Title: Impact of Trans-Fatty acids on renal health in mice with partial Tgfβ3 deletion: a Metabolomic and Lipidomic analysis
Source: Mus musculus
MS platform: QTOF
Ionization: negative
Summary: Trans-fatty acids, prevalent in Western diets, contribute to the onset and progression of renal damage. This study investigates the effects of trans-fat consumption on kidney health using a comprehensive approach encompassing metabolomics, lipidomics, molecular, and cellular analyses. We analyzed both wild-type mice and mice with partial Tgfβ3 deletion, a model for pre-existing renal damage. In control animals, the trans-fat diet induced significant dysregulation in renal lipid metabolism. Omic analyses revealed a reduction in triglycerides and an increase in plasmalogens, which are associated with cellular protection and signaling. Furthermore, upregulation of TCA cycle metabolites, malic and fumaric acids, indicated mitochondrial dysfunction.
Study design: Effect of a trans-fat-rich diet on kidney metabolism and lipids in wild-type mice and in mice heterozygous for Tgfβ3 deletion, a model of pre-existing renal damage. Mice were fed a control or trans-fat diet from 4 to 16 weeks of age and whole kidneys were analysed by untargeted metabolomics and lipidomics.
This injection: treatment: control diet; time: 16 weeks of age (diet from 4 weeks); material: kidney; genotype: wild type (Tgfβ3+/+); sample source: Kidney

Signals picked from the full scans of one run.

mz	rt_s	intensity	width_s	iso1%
262.971	54	1.9e3	6	-
169.087	54	1.8e3	8	-
184.946	54	1.0e3	12	-
596.319	54	1.0e3	7	-
330.979	55	3.2e3	15	-
327.136	55	1.8e3	5	-
210.910	55	1.7e3	17	-
227.071	55	1.7e3	10	-
128.933	55	1.6e3	16	-
288.970	55	1.5e3	5	-
465.980	55	1.5e3	5	-
417.074	55	1.4e3	7	-
263.096	55	1.1e3	10	-
153.093	55	1.0e3	12	-
303.945	55	1.0e3	4	-
260.977	55	1.0e3	6	-
333.076	56	2.1e3	14	-
196.894	56	1.5e3	63	-
556.268	56	1.5e3	14	-
244.871	56	1.0e3	17	-
283.068	56	9.8e2	5	-
136.910	57	3.6e3	58	-
346.056	57	2.1e3	30	-
346.170	57	1.4e3	5	-
275.890	57	1.2e3	19	-
122.907	57	1.2e3	19	-
532.268	58	1.6e3	20	37
172.960	58	1.0e3	34	-
135.902	59	3.4e3	34	-
380.976	59	2.8e3	16	-
126.936	59	2.6e3	17	-
261.873	59	2.2e3	22	-
241.893	59	1.0e3	22	-
165.913	60	2.1e3	17	-
163.897	60	1.8e3	23	-
255.105	60	1.6e3	10	-
498.289	60	1.3e3	7	-
348.096	60	1.2e3	15	-
152.904	61	3.6e3	81	-
166.920	61	3.1e3	30	-
267.114	61	3.0e3	5	-
459.203	61	1.8e3	6	34
230.855	61	1.5e3	23	-
431.265	61	1.4e3	11	-
1047.937	61	1.3e3	43	-
351.218	61	1.2e3	19	-
558.120	62	3.7e3	6	32
158.943	62	1.1e3	48	-
221.155	63	1.8e3	5	-
343.249	63	1.5e3	10	-
236.105	63	1.4e3	5	-
235.926	63	1.2e3	28	-
180.988	64	2.8e3	25	-
430.974	64	2.2e3	17	-
365.164	65	2.5e3	8	-
247.857	65	1.2e3	25	-
213.017	65	1.0e3	44	-
255.909	66	1.3e3	34	-
221.947	66	1.1e3	26	-
145.897	66	1.0e3	64	-
147.902	66	1.0e3	41	-
266.151	67	1.3e3	20	-
164.928	68	1.7e3	63	-
323.029	69	1.1e3	107	-
309.207	70	2.5e3	8	34
371.208	70	1.7e3	5	-
393.114	70	1.2e3	14	-
249.152	70	1.0e3	7	-
480.970	71	1.8e3	14	-
61.989	71	1.4e3	47	-
540.273	71	1.3e3	19	34
283.138	72	3.4e3	9	20
254.981	72	1.4e3	4	-
180.921	73	1.5e3	21	-
516.273	73	1.2e3	14	43
387.287	73	1.1e3	5	-
530.967	75	1.6e3	13	-
335.223	79	1.7e3	16	-
279.197	79	1.0e3	7	-
315.254	80	1.9e3	5	-
229.011	80	1.2e3	71	-
385.224	82	3.4e3	5	-
180.919	83	1.4e3	33	-
307.158	83	1.4e3	4	-
333.136	84	2.1e3	6	-
1186.149	85	1.9e3	6	41
350.125	85	1.9e3	6	-
295.227	86	9.9e2	7	-
184.003	89	1.1e3	44	-
644.958	91	1.0e3	11	-
279.233	92	1.8e3	7	-
580.963	92	1.4e3	18	-
100.953	92	1.0e3	27	-
253.922	92	1.0e3	17	-
303.233	93	1.5e3	6	-
983.992	95	1.9e3	321	-
293.212	96	1.7e3	9	-
917.522	96	1.4e3	6	65
377.162	96	1.3e3	6	-
321.174	96	1.1e3	5	-
271.228	96	9.9e2	13	-
323.169	97	1.7e3	17	-
279.164	98	3.0e3	8	-
664.066	98	2.8e3	15	49
485.140	100	1.8e3	16	50
221.974	100	1.0e3	6	-
255.233	101	2.9e3	7	16
277.185	101	1.9e3	7	-
492.355	101	1.3e3	5	-
248.081	103	2.8e3	50	-
630.962	103	1.1e3	15	-
319.228	105	3.6e3	8	22
183.012	106	3.1e3	9	-
529.306	106	2.3e3	7	36
379.157	106	1.8e3	7	-
343.229	106	1.3e3	18	-
176.950	106	1.1e3	65	-
393.172	107	2.5e3	14	27
256.012	107	1.3e3	33	-
573.332	107	1.1e3	7	-
197.028	108	2.2e3	12	-
142.897	109	1.1e3	215	-
180.916	110	1.3e3	8	-
442.167	110	1.1e3	7	-
281.249	113	1.7e3	7	-
619.289	115	1.2e3	7	38
361.167	116	1.2e3	6	-
330.031	117	2.1e3	299	-
291.200	120	1.6e3	7	-
303.030	121	1.1e3	142	-
531.273	122	2.4e3	8	32
450.263	123	2.8e3	10	29
386.238	123	1.2e3	7	-
410.238	124	1.1e3	6	-
328.186	125	1.2e3	7	-
281.966	126	1.1e3	129	-
403.049	127	2.0e3	257	-
744.952	127	1.1e3	20	-
538.316	128	1.9e3	16	-
328.237	129	1.1e3	7	-
614.338	130	1.8e3	6	-
600.202	131	1.8e3	7	-
180.918	131	1.5e3	227	-
152.994	131	1.0e3	19	-
100.953	131	1.0e3	15	-
279.233	132	1.9e3	10	-
632.318	132	1.5e3	8	-
680.319	132	1.1e3	21	-
221.972	132	1.0e3	10	-
528.310	133	3.5e3	10	37
154.975	133	3.0e3	232	-
477.068	133	1.3e3	186	-
616.301	133	1.2e3	22	-
369.012	133	1.1e3	119	-
640.300	133	9.9e2	19	-
362.238	134	1.8e3	7	-
698.388	134	1.1e3	9	56
331.028	136	1.3e3	191	-
768.429	136	9.8e2	14	-
669.201	137	2.2e3	8	33
624.203	138	2.8e3	7	47
622.253	138	1.5e3	7	-
571.288	138	1.5e3	8	-
221.976	139	1.2e3	10	-
623.198	139	1.0e3	10	-
353.204	140	2.7e3	141	-
211.021	140	1.8e3	156	-
598.253	140	1.4e3	7	-
196.038	140	1.1e3	9	-
590.248	140	1.0e3	6	-
600.203	141	2.3e3	9	40
645.201	141	1.8e3	9	53
599.197	141	1.0e3	10	-
295.993	142	1.7e3	189	-
694.393	142	1.6e3	17	58
552.310	143	3.0e3	12	41
520.386	144	1.0e3	7	-
680.378	145	2.7e3	13	36
283.265	145	1.7e3	9	-
656.319	145	1.3e3	13	-
226.998	146	3.6e3	188	-
557.289	146	1.3e3	8	-
683.386	146	1.3e3	9	43
327.034	146	1.1e3	120	-
712.404	147	2.6e3	19	50
186.936	147	1.2e3	101	-
709.253	147	1.0e3	12	44
469.285	149	2.4e3	8	35
513.311	150	1.3e3	7	-
726.419	150	1.3e3	18	-
407.188	151	1.4e3	7	-
606.339	151	1.0e3	19	-
352.857	155	2.0e3	99	-
734.143	155	1.3e3	18	50
720.409	156	2.1e3	21	48
552.202	156	1.7e3	8	-
520.266	157	3.0e3	7	26
596.356	157	1.3e3	12	-
550.315	157	1.1e3	7	-
221.972	157	1.0e3	22	-
614.346	158	2.5e3	13	35
653.301	158	1.4e3	9	56
739.143	158	1.1e3	17	-
417.212	159	1.9e3	21	37
409.237	159	1.6e3	15	-
152.994	159	1.1e3	23	-
225.004	160	1.2e3	116	-
592.302	162	3.7e3	7	35
685.254	162	3.2e3	13	50
640.256	162	2.8e3	10	32
606.322	162	1.8e3	7	-
671.276	162	1.7e3	11	37
530.306	162	1.3e3	13	-
502.294	163	1.8e3	7	-
1035.660	163	1.2e3	7	53
708.244	163	9.9e2	18	-
676.307	164	1.3e3	10	-
684.407	165	1.3e3	15	50
592.320	167	2.5e3	16	-
367.232	167	1.1e3	32	-
445.052	168	9.8e2	65	-
460.283	169	3.1e3	9	-
752.435	170	2.0e3	22	-
578.310	170	1.2e3	14	-
176.951	171	1.1e3	94	-
734.423	171	1.0e3	16	57
447.275	172	1.4e3	7	-
517.239	172	1.2e3	6	-
667.363	173	1.2e3	12	-
620.357	174	2.1e3	17	32
682.393	174	1.6e3	17	40
488.163	174	1.4e3	7	-
469.239	174	1.2e3	9	-
562.315	174	1.0e3	10	-
522.192	175	3.4e3	7	-
391.225	175	3.0e3	11	-
528.309	175	1.8e3	10	44
493.239	175	1.5e3	6	-
423.275	175	1.3e3	4	-
676.383	175	1.1e3	36	-
512.163	176	9.8e2	13	-
650.368	177	2.3e3	15	34
244.972	177	2.1e3	344	-
576.331	177	1.8e3	15	-
623.217	177	1.2e3	11	-
666.395	178	3.7e3	19	-
546.281	178	2.7e3	10	32
578.219	178	1.7e3	12	41
634.371	178	1.6e3	24	50
680.380	178	1.4e3	20	38
578.343	178	1.1e3	17	-
255.942	178	1.0e3	49	-
281.249	179	3.1e3	11	-
546.192	180	2.7e3	16	-
698.424	180	2.7e3	15	38
696.409	180	2.0e3	17	41
664.383	181	2.8e3	21	43
151.923	181	1.8e3	154	-
667.400	181	1.7e3	17	-
363.177	182	1.1e3	11	-
256.934	182	1.1e3	31	-
552.331	183	2.9e3	7	31
166.995	183	1.8e3	388	-
639.396	183	1.5e3	8	-
506.325	184	2.8e3	13	-
271.228	184	2.6e3	18	-
551.086	186	1.1e3	299	-
435.252	186	1.1e3	22	-
634.334	186	1.1e3	14	-
528.310	189	2.7e3	9	34
622.371	189	1.1e3	17	-
568.354	190	1.6e3	19	-
466.295	191	1.2e3	8	-
610.372	193	3.3e3	12	35
365.237	193	1.7e3	9	-
706.426	193	1.6e3	37	49
604.325	193	1.0e3	17	-
715.367	194	2.1e3	9	43
438.298	194	1.6e3	8	-
722.423	194	1.2e3	52	-
690.398	195	1.7e3	33	43
760.438	195	1.2e3	19	-
475.195	195	1.1e3	7	-
554.347	197	2.1e3	15	36
692.412	197	1.6e3	24	-
432.279	198	1.6e3	8	-
602.345	198	1.3e3	18	-
653.302	198	1.1e3	9	-
225.917	199	1.3e3	185	-
604.360	200	1.6e3	20	-
256.934	200	1.1e3	29	-
618.342	201	2.0e3	17	35
262.913	202	1.1e3	317	-
172.866	202	1.0e3	50	-
221.974	202	1.0e3	31	-
580.362	203	1.5e3	23	-
138.945	203	1.0e3	156	-
578.346	204	3.0e3	15	48
711.417	204	1.6e3	9	60
466.331	205	1.8e3	16	-
608.357	205	1.1e3	12	-
409.263	205	1.1e3	10	-
562.316	205	9.9e2	14	-
577.085	206	1.8e3	460	-
417.240	206	1.0e3	22	-
445.239	207	3.1e3	9	28
464.164	207	2.3e3	8	27
221.947	207	1.9e3	182	-
738.454	207	1.2e3	23	-
542.179	207	1.0e3	8	-
419.240	208	1.8e3	10	-
592.362	209	1.5e3	23	-
283.265	210	2.1e3	14	-
90.998	211	3.0e3	406	-
184.950	212	2.3e3	186	-
123.005	212	1.3e3	106	-
606.376	213	1.4e3	19	-
430.167	213	9.9e2	26	-
652.384	214	3.7e3	17	33
628.366	214	1.4e3	26	-
236.950	214	1.2e3	130	-
668.414	215	2.1e3	15	-
511.305	215	1.3e3	7	-
262.859	215	1.3e3	106	-
569.366	216	2.7e3	12	-
716.412	217	1.2e3	39	-
99.945	217	1.1e3	9	-
230.956	218	1.2e3	286	-
253.218	219	1.5e3	17	-
389.195	219	1.3e3	26	-
471.255	220	2.4e3	7	25
490.180	220	2.2e3	10	25
415.192	220	1.0e3	19	-
638.392	221	1.2e3	17	-
399.149	221	1.1e3	20	-
662.403	221	1.1e3	38	-
636.386	222	2.0e3	24	-
640.350	222	1.8e3	14	47
620.357	222	9.9e2	14	-
607.041	223	2.3e3	452	-
710.391	223	1.0e3	21	-
564.331	223	9.9e2	11	-
622.339	224	1.7e3	16	54
654.367	225	3.4e3	15	36
119.010	225	1.0e3	11	-
684.410	228	2.9e3	12	40
473.164	228	2.0e3	9	-
518.163	228	1.8e3	8	33
395.221	228	1.7e3	9	-
914.539	228	1.1e3	111	67
678.361	228	1.1e3	11	-
578.347	229	3.3e3	10	36
463.209	229	2.4e3	9	-
625.232	229	2.3e3	10	34
552.367	229	2.0e3	19	45
504.183	229	2.0e3	8	-
489.208	229	1.7e3	9	-
235.926	229	1.7e3	27	-
579.228	229	1.1e3	12	-
475.228	229	1.1e3	6	-
580.234	230	2.8e3	10	34
461.214	230	1.7e3	7	-
622.368	230	9.8e2	11	-
152.995	231	1.4e3	38	-
698.425	232	3.6e3	12	45
667.402	232	2.0e3	12	-
433.191	232	1.2e3	11	-
439.135	232	1.0e3	8	-
465.207	233	3.6e3	8	28
494.161	233	3.3e3	8	27
480.181	233	3.3e3	9	34
546.282	233	2.7e3	21	-
437.212	233	2.7e3	9	31
371.220	233	2.5e3	5	-
490.176	233	2.1e3	10	43
624.223	233	2.1e3	19	-
568.197	233	1.1e3	10	-
470.160	234	2.8e3	8	26
451.229	234	1.7e3	7	-
427.229	234	1.3e3	9	-
466.165	234	1.3e3	8	-
642.217	234	1.2e3	8	-
505.205	234	1.2e3	5	-
916.554	234	1.0e3	160	-
425.164	235	2.6e3	9	33
413.212	235	2.5e3	8	-
456.182	235	2.4e3	9	48
623.218	235	2.3e3	24	-
618.217	235	1.6e3	10	57
389.209	235	1.3e3	11	-
108.989	236	2.1e3	228	-
547.285	236	1.2e3	15	-
636.352	238	3.8e3	14	34
713.284	238	1.9e3	15	54
620.335	238	1.4e3	10	-
668.287	238	1.2e3	17	-
100.953	238	1.2e3	11	-
235.926	242	1.7e3	9	-
349.241	244	1.1e3	9	-
409.273	247	2.1e3	16	-
